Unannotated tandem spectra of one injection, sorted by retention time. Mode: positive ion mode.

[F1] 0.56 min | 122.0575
mz: 122.057, 104.057, 104.006, 103.059, 95.054, 79.054
INTENSITY: 100, 5, 4, 8, 8, 4

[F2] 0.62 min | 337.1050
mz: 337.102, 323.946, 303.129, 296.936, 291.131, 264.110, 254.215, 253.044, 240.915, 237.957, 236.065, 224.060, 220.019, 210.044, 175.075, 171.074, 143.088, 77.068
INTENSITY: 100, 8, 6, 5, 7, 5, 9, 8, 5, 6, 6, 5, 6, 5, 8, 7, 6, 7

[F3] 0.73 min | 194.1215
mz: 194.120, 189.043, 185.010, 184.037, 179.089, 177.009, 165.016, 164.943, 162.052, 159.129, 152.961, 150.053, 136.075, 135.044, 115.994, 112.088, 84.078
INTENSITY: 100, 7, 7, 6, 6, 5, 7, 7, 7, 6, 7, 8, 5, 11, 6, 12, 9

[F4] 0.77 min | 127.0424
mz: 127.038, 125.033, 122.017, 109.034, 102.972, 98.979, 97.027, 85.960, 84.960, 84.947, 81.034
INTENSITY: 100, 8, 8, 6, 8, 8, 8, 8, 40, 11, 7

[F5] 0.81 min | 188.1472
mz: 188.149, 184.005, 181.952, 175.118, 170.138, 169.139, 163.940, 153.971, 145.133, 140.055, 139.997, 128.106, 118.940, 117.963, 114.973, 103.110, 100.077, 86.095
INTENSITY: 27, 7, 19, 7, 7, 10, 14, 10, 100, 7, 8, 40, 7, 10, 10, 8, 8, 21

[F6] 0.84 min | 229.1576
mz: 219.049, 216.090, 214.948, 205.050, 204.971, 197.063, 189.041, 184.125, 181.941, 166.063, 163.974, 159.971, 157.072, 128.949, 117.993, 116.002, 115.971, 86.093
INTENSITY: 35, 85, 51, 71, 72, 54, 92, 49, 38, 52, 45, 38, 45, 45, 37, 34, 35, 100

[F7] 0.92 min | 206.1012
mz: 202.029, 193.049, 190.079, 189.075, 188.071, 170.061, 160.083, 147.059, 146.061, 144.079, 143.073, 142.053, 132.078, 130.069, 118.065, 117.075, 115.056, 103.068
INTENSITY: 3, 2, 2, 15, 100, 15, 5, 2, 57, 12, 10, 3, 6, 2, 17, 2, 5, 3

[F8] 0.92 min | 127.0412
mz: 127.040, 120.980, 102.970, 98.998, 84.958, 83.866
INTENSITY: 100, 7, 35, 8, 38, 4

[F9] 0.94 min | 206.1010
mz: 189.072, 188.071, 188.032, 176.960, 170.057, 159.094, 159.036, 147.063, 146.062, 145.084, 145.062, 144.082, 143.072, 142.065, 132.082, 130.065, 118.066, 117.061
INTENSITY: 10, 100, 2, 1, 2, 5, 1, 2, 27, 2, 1, 5, 2, 1, 2, 2, 7, 2

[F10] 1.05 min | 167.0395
mz: 167.040, 163.027, 162.007, 161.985, 150.097, 149.971, 149.108, 146.995, 145.017, 143.996, 138.991, 127.009, 125.987, 120.980, 102.968, 84.959, 84.078, 83.048
INTENSITY: 16, 7, 15, 3, 4, 5, 4, 6, 5, 43, 5, 3, 31, 11, 19, 100, 4, 3

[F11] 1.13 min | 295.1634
mz: 278.092, 277.100, 273.988, 271.809, 268.901, 247.112, 242.960, 223.941, 199.044, 196.958, 171.090, 164.989, 163.041, 136.062, 135.005, 115.085, 86.097, 75.026
INTENSITY: 6, 7, 13, 6, 7, 8, 6, 8, 6, 7, 6, 6, 6, 100, 5, 5, 15, 7

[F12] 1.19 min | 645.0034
mz: 629.313, 576.317, 541.076, 519.592, 516.775, 496.077, 493.396, 482.348, 470.183, 446.511, 440.975, 416.319, 408.060, 358.016, 321.272, 320.932, 301.967, 143.060
INTENSITY: 67, 56, 71, 75, 65, 75, 71, 62, 65, 62, 56, 69, 54, 71, 54, 100, 54, 58

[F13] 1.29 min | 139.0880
mz: 139.087, 134.981, 126.973, 122.058, 114.971, 110.954, 107.067, 99.016
INTENSITY: 100, 8, 6, 6, 7, 6, 8, 9

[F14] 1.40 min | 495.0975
mz: 447.238, 415.059, 400.940, 363.068, 362.063, 361.060, 353.926, 347.057, 326.119, 300.961, 298.969, 293.965, 263.032, 245.035, 228.031, 227.024, 203.019, 183.035
INTENSITY: 6, 6, 6, 7, 28, 100, 7, 7, 7, 7, 7, 10, 7, 36, 6, 16, 7, 6

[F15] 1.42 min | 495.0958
mz: 398.925, 364.069, 363.068, 362.062, 361.060, 348.891, 343.053, 331.212, 311.060, 297.010, 282.115, 270.890, 267.025, 246.041, 245.035, 227.024, 201.042, 191.006
INTENSITY: 5, 5, 7, 31, 100, 6, 14, 7, 5, 7, 6, 7, 5, 7, 33, 8, 8, 5

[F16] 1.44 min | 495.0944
mz: 399.931, 384.073, 364.057, 362.061, 361.058, 361.006, 343.048, 342.082, 331.224, 307.982, 286.949, 245.035, 227.019, 201.042, 186.076, 183.034, 147.012, 129.070
INTENSITY: 4, 5, 4, 16, 100, 4, 4, 4, 4, 4, 3, 18, 8, 8, 5, 8, 4, 3

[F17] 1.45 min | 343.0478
mz: 320.979, 297.261, 294.200, 283.080, 277.933, 245.034, 228.133, 227.022, 215.052, 201.042, 199.031, 198.056, 185.086, 185.016, 183.038, 181.010, 165.023, 147.020
INTENSITY: 10, 12, 11, 9, 12, 100, 13, 10, 12, 31, 16, 11, 10, 19, 9, 10, 51, 11

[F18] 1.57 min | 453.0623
mz: 446.060, 398.007, 319.066, 300.039, 283.031, 282.027, 278.055, 264.019, 238.040, 220.028, 210.045, 202.019, 192.036, 187.028, 162.058, 155.019, 141.065, 140.071
INTENSITY: 10, 10, 14, 9, 11, 100, 10, 26, 13, 14, 25, 13, 15, 9, 32, 11, 8, 14

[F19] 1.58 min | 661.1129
mz: 580.976, 558.093, 487.508, 472.081, 471.076, 454.059, 453.064, 424.021, 414.472, 300.040, 283.037, 282.027, 264.018, 256.051, 238.039, 220.033, 210.046, 208.065
INTENSITY: 11, 12, 10, 14, 62, 30, 100, 11, 12, 19, 14, 81, 15, 23, 14, 28, 15, 14

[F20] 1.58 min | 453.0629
mz: 453.068, 451.264, 428.656, 410.430, 391.049, 359.040, 311.044, 300.038, 282.028, 264.013, 256.054, 255.045, 254.035, 236.027, 220.033, 208.060, 200.004, 192.033
INTENSITY: 69, 13, 13, 10, 11, 11, 10, 13, 100, 12, 18, 10, 13, 13, 17, 21, 15, 15

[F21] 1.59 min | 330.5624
mz: 300.041, 289.000, 282.027, 264.019, 256.052, 254.040, 238.041, 228.050, 220.025, 210.040, 208.057, 190.052, 171.113, 165.031, 163.059, 162.056, 149.060, 147.065
INTENSITY: 12, 8, 46, 17, 10, 13, 12, 15, 8, 9, 21, 13, 7, 7, 16, 100, 7, 6

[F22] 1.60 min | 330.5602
mz: 300.041, 282.030, 273.029, 264.021, 256.047, 245.958, 238.037, 236.028, 228.051, 220.029, 210.044, 208.057, 202.006, 199.108, 192.035, 174.033, 162.056, 149.060
INTENSITY: 20, 100, 8, 15, 13, 8, 19, 17, 12, 12, 17, 9, 15, 12, 11, 8, 93, 12

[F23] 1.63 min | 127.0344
mz: 110.010, 102.978, 85.963, 84.960, 84.944
INTENSITY: 10, 33, 17, 100, 14

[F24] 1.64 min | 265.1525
mz: 256.075, 256.048, 254.036, 236.043, 210.043, 202.024, 192.038, 190.052, 184.888, 179.019, 162.009, 153.024, 128.074, 121.084, 120.082, 112.991, 105.987, 98.986
INTENSITY: 10, 8, 12, 11, 8, 14, 7, 8, 7, 8, 14, 12, 9, 19, 100, 7, 15, 7

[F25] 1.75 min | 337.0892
mz: 335.224, 331.218, 328.183, 294.146, 269.919, 252.159, 249.126, 236.118, 228.960, 215.873, 214.908, 199.106, 187.058, 179.940, 177.923, 164.990, 151.073, 120.082
INTENSITY: 100, 52, 52, 59, 57, 52, 55, 48, 86, 52, 43, 48, 45, 47, 57, 45, 45, 88

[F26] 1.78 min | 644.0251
mz: 640.998, 629.063, 625.967, 584.017, 581.196, 553.947, 551.834, 551.142, 548.226, 521.120, 513.287, 511.035, 486.922, 453.157, 419.016, 405.432, 397.406, 320.180
INTENSITY: 78, 75, 92, 78, 81, 94, 72, 75, 81, 86, 100, 69, 92, 86, 67, 78, 69, 86

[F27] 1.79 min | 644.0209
mz: 641.505, 627.928, 597.413, 580.877, 577.256, 566.529, 540.608, 531.394, 486.472, 478.122, 472.935, 457.536, 453.375, 391.855, 339.188, 338.972, 276.714, 148.080
INTENSITY: 78, 75, 87, 82, 87, 75, 95, 82, 78, 82, 80, 100, 85, 80, 85, 87, 85, 85

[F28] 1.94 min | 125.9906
mz: 109.065, 102.971, 85.048, 84.960, 80.050
INTENSITY: 6, 41, 5, 100, 6

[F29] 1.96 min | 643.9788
mz: 602.474, 584.832, 577.106, 559.331, 532.509, 528.527, 495.404, 494.584, 478.022, 470.836, 468.355, 442.651, 429.950, 383.991, 327.035, 288.122, 274.143, 163.116
INTENSITY: 83, 52, 72, 59, 70, 59, 76, 100, 89, 67, 59, 54, 74, 52, 65, 59, 59, 65

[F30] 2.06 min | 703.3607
mz: 703.360, 699.647, 644.012, 571.120, 550.020, 548.981, 539.720, 537.234, 521.572, 488.868, 485.898, 474.264, 427.068, 402.147, 387.224, 272.162, 256.133, 155.080
INTENSITY: 45, 11, 100, 13, 11, 10, 10, 18, 13, 13, 11, 18, 12, 11, 25, 14, 12, 14

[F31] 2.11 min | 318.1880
mz: 318.191, 292.978, 277.034, 267.160, 248.239, 214.185, 192.032, 187.111, 182.084, 175.091, 171.115, 164.970, 157.089, 105.053, 86.096, 85.020, 84.988, 83.082
INTENSITY: 100, 7, 6, 6, 7, 6, 7, 12, 9, 15, 6, 6, 14, 8, 10, 8, 7, 8

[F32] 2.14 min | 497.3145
mz: 497.317, 480.671, 448.974, 422.977, 393.057, 381.109, 377.251, 351.265, 350.258, 277.193, 254.718, 248.024, 242.031, 228.031, 214.045, 211.093, 189.096, 112.113
INTENSITY: 100, 11, 15, 10, 9, 10, 13, 9, 9, 11, 11, 9, 10, 10, 13, 11, 9, 9

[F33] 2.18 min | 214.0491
mz: 214.048, 210.970, 209.061, 195.092, 195.063, 173.100, 171.024, 162.005, 144.000, 83.083, 81.070
INTENSITY: 100, 8, 6, 9, 9, 10, 11, 7, 6, 5, 6

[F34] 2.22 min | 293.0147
mz: 293.017, 277.061, 271.984, 266.064, 243.046, 230.916, 230.078, 204.118, 203.050, 199.958, 186.919, 185.168, 174.037, 125.098, 104.054, 97.065, 87.100, 86.098
INTENSITY: 100, 6, 5, 8, 5, 5, 5, 4, 7, 6, 4, 5, 4, 4, 4, 6, 7, 6

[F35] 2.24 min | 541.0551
mz: 539.328, 539.269, 512.087, 454.012, 411.686, 385.020, 337.068, 279.134, 273.129, 273.030, 272.038, 271.033, 187.106, 182.088, 166.095, 157.000, 156.011, 92.048
INTENSITY: 6, 5, 6, 5, 6, 5, 6, 5, 5, 12, 31, 100, 6, 6, 6, 8, 31, 5

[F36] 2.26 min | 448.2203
mz: 445.175, 424.930, 418.482, 397.918, 361.425, 359.110, 348.848, 315.065, 312.996, 308.022, 298.134, 290.023, 283.138, 275.786, 263.141, 241.118, 233.160, 200.029
INTENSITY: 8, 9, 15, 8, 10, 9, 8, 14, 9, 8, 11, 9, 11, 10, 100, 12, 9, 9

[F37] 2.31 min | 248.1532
mz: 248.153, 240.135, 230.204, 229.207, 226.098, 226.066, 225.093, 218.138, 207.085, 181.059, 179.088, 155.118, 147.046, 146.036, 131.054, 129.134, 124.110, 113.067
INTENSITY: 70, 7, 7, 29, 12, 9, 100, 6, 7, 8, 6, 59, 13, 8, 13, 6, 6, 8

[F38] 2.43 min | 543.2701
mz: 518.972, 510.197, 510.069, 491.044, 487.555, 476.200, 422.175, 392.077, 357.232, 336.210, 285.166, 280.138, 279.134, 230.065, 195.090, 146.064, 136.054, 110.070
INTENSITY: 9, 14, 8, 7, 7, 7, 12, 7, 8, 7, 8, 11, 100, 7, 11, 6, 8, 7

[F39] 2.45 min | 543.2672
mz: 543.266, 512.087, 469.973, 439.162, 406.033, 402.401, 400.959, 391.953, 375.787, 360.043, 332.127, 280.139, 279.134, 208.122, 191.087, 164.115, 138.126, 125.111
INTENSITY: 10, 8, 8, 11, 8, 9, 8, 8, 9, 7, 11, 21, 100, 8, 9, 10, 8, 9

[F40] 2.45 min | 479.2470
mz: 479.254, 465.563, 435.349, 433.999, 428.374, 426.690, 386.359, 386.104, 365.014, 351.173, 329.967, 315.139, 289.047, 280.138, 279.135, 240.102, 173.133, 136.064
INTENSITY: 11, 10, 6, 10, 7, 8, 8, 7, 7, 6, 9, 10, 6, 17, 100, 7, 9, 6

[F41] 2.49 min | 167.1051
mz: 167.106, 162.007, 154.041, 153.034, 150.976, 149.063, 148.059, 143.995, 139.001, 135.002, 133.020, 125.986, 125.081, 124.084, 120.982, 109.002, 102.972, 84.960
INTENSITY: 52, 8, 9, 6, 6, 6, 5, 25, 7, 8, 10, 27, 4, 13, 6, 4, 23, 100

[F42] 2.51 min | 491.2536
mz: 488.271, 476.251, 419.181, 342.194, 265.089, 263.072, 251.072, 251.034, 249.128, 243.131, 225.138, 223.078, 215.136, 210.121, 190.039, 129.137, 119.050, 96.044
INTENSITY: 46, 37, 29, 28, 100, 39, 51, 28, 72, 41, 25, 38, 71, 33, 30, 24, 35, 26

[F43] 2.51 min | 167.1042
mz: 167.106, 162.010, 161.981, 143.999, 131.061, 125.984, 120.082, 112.959, 102.970, 99.044, 84.959
INTENSITY: 100, 49, 7, 40, 13, 45, 6, 8, 17, 8, 88

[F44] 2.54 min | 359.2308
mz: 359.229, 345.191, 325.163, 300.202, 283.164, 252.968, 245.194, 228.135, 208.065, 203.071, 200.143, 196.026, 183.114, 172.078, 141.100, 138.078, 132.102, 86.098
INTENSITY: 12, 12, 19, 11, 14, 11, 31, 100, 11, 16, 84, 11, 20, 12, 33, 11, 17, 59

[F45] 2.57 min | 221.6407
mz: 207.118, 206.116, 206.044, 204.933, 198.061, 192.971, 185.973, 163.038, 143.046, 135.045, 125.083, 122.063, 121.066, 110.096, 108.053, 107.049, 95.048, 84.959
INTENSITY: 4, 45, 6, 4, 4, 4, 3, 3, 3, 5, 4, 6, 10, 4, 15, 100, 3, 4

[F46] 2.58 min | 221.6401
mz: 220.133, 218.985, 207.964, 207.128, 206.119, 204.063, 199.066, 195.982, 189.008, 121.065, 121.000, 112.114, 108.054, 107.134, 107.049, 106.978, 84.080, 81.069
INTENSITY: 3, 3, 2, 5, 36, 2, 2, 2, 2, 5, 3, 4, 10, 3, 100, 2, 2, 2

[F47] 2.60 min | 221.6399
mz: 207.121, 206.118, 203.144, 199.067, 190.074, 188.973, 178.025, 171.052, 168.958, 149.063, 146.162, 139.102, 121.063, 108.052, 107.049, 100.077, 84.081, 80.875
INTENSITY: 17, 38, 4, 7, 5, 4, 4, 5, 4, 8, 5, 5, 6, 15, 100, 4, 3, 4

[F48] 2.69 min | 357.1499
mz: 357.146, 336.025, 335.085, 333.024, 329.068, 314.870, 313.124, 288.013, 266.972, 258.964, 227.087, 205.099, 194.112, 187.096, 160.114, 141.107, 138.089, 117.065
INTENSITY: 100, 5, 5, 4, 9, 4, 4, 4, 5, 5, 13, 9, 5, 5, 6, 6, 5, 5

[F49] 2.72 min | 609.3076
mz: 609.310, 600.084, 598.841, 539.076, 530.614, 504.284, 447.021, 406.350, 370.928, 342.056, 318.996, 302.949, 256.992, 217.133, 181.099, 156.078, 140.072, 130.064
INTENSITY: 100, 6, 6, 6, 7, 6, 5, 7, 6, 6, 6, 6, 7, 7, 5, 6, 8, 6

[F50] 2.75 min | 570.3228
mz: 570.320, 565.285, 530.664, 530.378, 526.667, 505.770, 483.904, 480.519, 476.056, 455.954, 442.285, 436.111, 375.066, 372.058, 348.145, 209.085, 206.110, 110.075
INTENSITY: 100, 23, 20, 22, 21, 21, 20, 30, 17, 22, 20, 20, 17, 19, 18, 18, 22, 22

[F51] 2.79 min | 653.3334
mz: 653.336, 650.318, 613.365, 588.364, 587.596, 577.992, 553.272, 469.679, 467.049, 407.182, 386.224, 337.115, 271.089, 240.141, 200.102, 187.109, 121.068, 86.098
INTENSITY: 100, 7, 6, 6, 6, 5, 6, 6, 7, 6, 7, 8, 6, 6, 6, 6, 5, 6

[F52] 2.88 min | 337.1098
mz: 337.107, 331.219, 321.692, 304.100, 294.067, 287.901, 282.223, 224.974, 220.082, 182.080, 164.070, 160.122, 154.931, 154.092, 127.077, 122.061, 120.067, 102.058
INTENSITY: 100, 10, 7, 7, 10, 7, 7, 9, 8, 28, 15, 10, 11, 8, 8, 8, 8, 8

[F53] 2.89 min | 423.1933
mz: 423.188, 419.076, 406.270, 397.969, 394.082, 356.666, 353.105, 339.173, 331.224, 306.138, 303.994, 269.087, 261.140, 250.122, 212.142, 159.092, 147.045, 86.095
INTENSITY: 100, 9, 11, 9, 12, 8, 8, 9, 9, 10, 10, 10, 8, 8, 8, 8, 9, 12

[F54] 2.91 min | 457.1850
mz: 457.187, 454.234, 437.197, 335.110, 333.103, 332.100, 332.035, 331.114, 314.087, 303.172, 271.082, 244.060, 229.079, 228.077, 216.106, 172.085, 164.070, 129.104
INTENSITY: 9, 6, 5, 4, 12, 100, 4, 6, 9, 5, 5, 5, 6, 9, 4, 5, 16, 6

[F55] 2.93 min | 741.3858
mz: 741.394, 739.417, 739.376, 738.347, 671.604, 664.515, 604.893, 569.137, 537.222, 512.419, 445.413, 405.152, 403.159, 383.993, 345.195, 331.127, 200.117, 182.078
INTENSITY: 100, 7, 8, 7, 8, 7, 7, 8, 7, 7, 8, 6, 6, 9, 8, 8, 7, 8

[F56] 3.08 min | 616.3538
mz: 558.013, 540.011, 493.286, 475.998, 457.986, 413.974, 351.659, 349.966, 331.956, 285.955, 267.944, 265.944, 247.934, 245.937, 243.943, 229.157, 210.919, 129.100
INTENSITY: 51, 80, 54, 45, 39, 75, 37, 40, 49, 41, 37, 36, 82, 100, 36, 97, 39, 36

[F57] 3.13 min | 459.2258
mz: 457.306, 433.703, 368.175, 337.095, 336.138, 336.101, 334.136, 305.176, 304.178, 303.171, 303.099, 290.102, 272.086, 244.105, 180.101, 157.052, 100.075, 99.976
INTENSITY: 8, 12, 8, 8, 8, 10, 9, 11, 8, 100, 8, 11, 10, 19, 84, 8, 8, 8

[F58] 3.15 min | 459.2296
mz: 337.100, 336.096, 326.785, 318.049, 304.175, 303.171, 302.981, 265.710, 245.186, 244.097, 236.967, 230.073, 215.140, 180.105, 164.072, 157.062, 135.029, 124.069
INTENSITY: 14, 22, 12, 11, 23, 58, 11, 12, 17, 12, 11, 14, 13, 100, 17, 15, 11, 13

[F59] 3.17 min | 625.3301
mz: 623.035, 622.030, 558.012, 540.006, 477.988, 475.998, 393.973, 351.964, 343.166, 331.953, 311.949, 287.948, 274.933, 269.938, 247.931, 245.938, 243.946, 212.916
INTENSITY: 28, 100, 3, 12, 5, 4, 4, 4, 3, 5, 4, 4, 3, 3, 3, 5, 3, 4

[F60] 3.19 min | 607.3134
mz: 607.319, 602.305, 600.342, 559.060, 534.517, 470.225, 465.220, 464.218, 411.148, 344.170, 343.164, 343.132, 316.798, 263.156, 247.093, 217.118, 154.939, 129.097
INTENSITY: 90, 14, 14, 11, 10, 10, 17, 13, 11, 12, 100, 17, 11, 10, 10, 12, 11, 11

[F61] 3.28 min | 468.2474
mz: 468.252, 457.265, 418.746, 392.047, 345.177, 344.176, 343.168, 286.163, 285.161, 283.144, 271.146, 270.132, 269.127, 225.142, 223.126, 211.125, 133.087, 86.100
INTENSITY: 100, 3, 3, 4, 20, 72, 21, 6, 24, 8, 7, 3, 7, 8, 4, 14, 4, 5

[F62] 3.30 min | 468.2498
mz: 468.250, 466.239, 466.179, 346.184, 345.176, 344.176, 343.166, 286.162, 285.161, 283.151, 271.150, 270.139, 269.134, 225.138, 212.134, 211.124, 209.114, 197.110
INTENSITY: 81, 12, 4, 4, 21, 100, 27, 5, 30, 6, 6, 5, 6, 4, 6, 11, 4, 4

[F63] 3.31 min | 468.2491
mz: 468.251, 466.244, 345.178, 344.175, 343.166, 287.170, 286.164, 285.162, 284.149, 271.145, 270.137, 269.132, 226.145, 225.144, 212.130, 211.124, 210.116, 136.073
INTENSITY: 77, 5, 25, 100, 22, 4, 7, 36, 5, 12, 10, 10, 4, 4, 12, 12, 5, 4

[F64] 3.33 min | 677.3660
mz: 677.367, 674.868, 674.357, 674.305, 666.398, 599.440, 577.247, 573.474, 555.599, 552.627, 478.258, 465.556, 429.129, 311.200, 283.104, 219.095, 151.090, 88.040
INTENSITY: 100, 24, 11, 9, 13, 9, 10, 10, 13, 11, 10, 9, 11, 9, 11, 9, 11, 10

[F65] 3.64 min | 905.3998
mz: 905.393, 860.154, 849.753, 821.641, 809.217, 777.564, 775.070, 766.660, 753.831, 692.088, 597.218, 465.173, 447.278, 303.152, 233.028, 212.127, 177.057, 146.038
INTENSITY: 100, 8, 8, 9, 8, 8, 10, 8, 8, 8, 8, 8, 8, 9, 8, 9, 8, 8

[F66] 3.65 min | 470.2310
mz: 470.234, 468.312, 468.250, 467.288, 451.244, 373.663, 346.149, 345.147, 345.107, 344.170, 324.144, 317.153, 285.148, 226.110, 223.098, 198.094, 180.104, 167.023
INTENSITY: 28, 12, 15, 6, 5, 5, 28, 100, 9, 8, 6, 6, 5, 8, 6, 5, 8, 6

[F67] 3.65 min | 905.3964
mz: 905.394, 902.139, 859.820, 746.899, 622.043, 621.601, 572.578, 533.985, 530.197, 511.076, 510.984, 479.512, 479.011, 447.152, 351.140, 255.207, 233.130, 224.176
INTENSITY: 100, 11, 9, 8, 9, 8, 8, 8, 8, 9, 10, 10, 9, 9, 14, 8, 8, 8

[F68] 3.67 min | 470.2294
mz: 470.228, 468.320, 468.242, 432.218, 406.171, 346.147, 345.144, 345.062, 344.180, 327.138, 317.148, 285.162, 267.112, 254.124, 249.021, 227.122, 225.136, 138.053
INTENSITY: 43, 18, 20, 6, 5, 15, 100, 5, 5, 5, 6, 8, 5, 5, 6, 6, 8, 7

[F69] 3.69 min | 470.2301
mz: 470.226, 468.308, 468.245, 467.950, 351.182, 346.148, 345.147, 344.187, 343.167, 328.136, 317.153, 301.216, 271.121, 239.026, 214.183, 180.103, 140.063, 137.059
INTENSITY: 15, 15, 14, 12, 10, 18, 100, 13, 13, 10, 10, 9, 14, 9, 9, 9, 8, 9

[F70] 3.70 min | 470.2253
mz: 470.229, 468.311, 468.258, 467.177, 382.140, 371.109, 347.152, 346.152, 345.150, 344.171, 339.136, 263.121, 239.121, 171.124, 167.093, 167.010, 138.058, 124.077
INTENSITY: 54, 14, 22, 9, 9, 8, 11, 46, 100, 24, 9, 7, 9, 7, 9, 7, 13, 8

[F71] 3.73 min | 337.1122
mz: 337.108, 331.221, 327.669, 326.131, 324.143, 312.122, 289.161, 271.103, 268.145, 259.112, 254.134, 224.098, 208.033, 126.090, 125.081, 124.076, 110.052, 94.028
INTENSITY: 100, 5, 4, 5, 41, 4, 4, 4, 5, 5, 4, 6, 4, 11, 8, 15, 5, 4

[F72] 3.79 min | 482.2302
mz: 482.229, 464.217, 425.667, 360.156, 359.162, 342.999, 341.145, 330.162, 303.169, 299.143, 271.149, 269.126, 217.140, 211.121, 190.084, 180.106, 168.113, 166.092
INTENSITY: 42, 12, 13, 13, 100, 14, 16, 31, 39, 27, 20, 21, 13, 15, 24, 28, 14, 16

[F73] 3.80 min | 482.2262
mz: 468.681, 458.136, 438.484, 436.192, 394.742, 374.962, 360.162, 359.162, 358.151, 331.168, 271.143, 190.089, 180.103, 180.084, 168.100, 166.088, 159.100, 124.078
INTENSITY: 11, 8, 8, 9, 9, 9, 17, 100, 9, 16, 14, 15, 13, 8, 13, 12, 14, 9

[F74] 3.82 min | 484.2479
mz: 482.239, 421.791, 413.986, 408.360, 360.160, 359.161, 358.153, 341.151, 331.169, 329.154, 315.126, 303.175, 299.139, 283.263, 190.062, 181.103, 152.074, 124.086
INTENSITY: 21, 9, 10, 8, 16, 100, 8, 9, 10, 9, 9, 18, 10, 9, 8, 10, 11, 11

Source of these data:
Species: Homo sapiens
Instrument: impact
Study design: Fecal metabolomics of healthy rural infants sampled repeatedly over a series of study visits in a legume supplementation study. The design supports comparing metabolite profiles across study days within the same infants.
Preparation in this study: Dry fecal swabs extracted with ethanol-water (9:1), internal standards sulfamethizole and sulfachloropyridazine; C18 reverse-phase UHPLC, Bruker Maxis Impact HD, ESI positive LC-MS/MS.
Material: feces
Time: day 18
Method: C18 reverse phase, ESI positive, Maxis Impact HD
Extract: ethanol-water (9:1)
Clinical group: healthy
Project: Malawi Legume Study
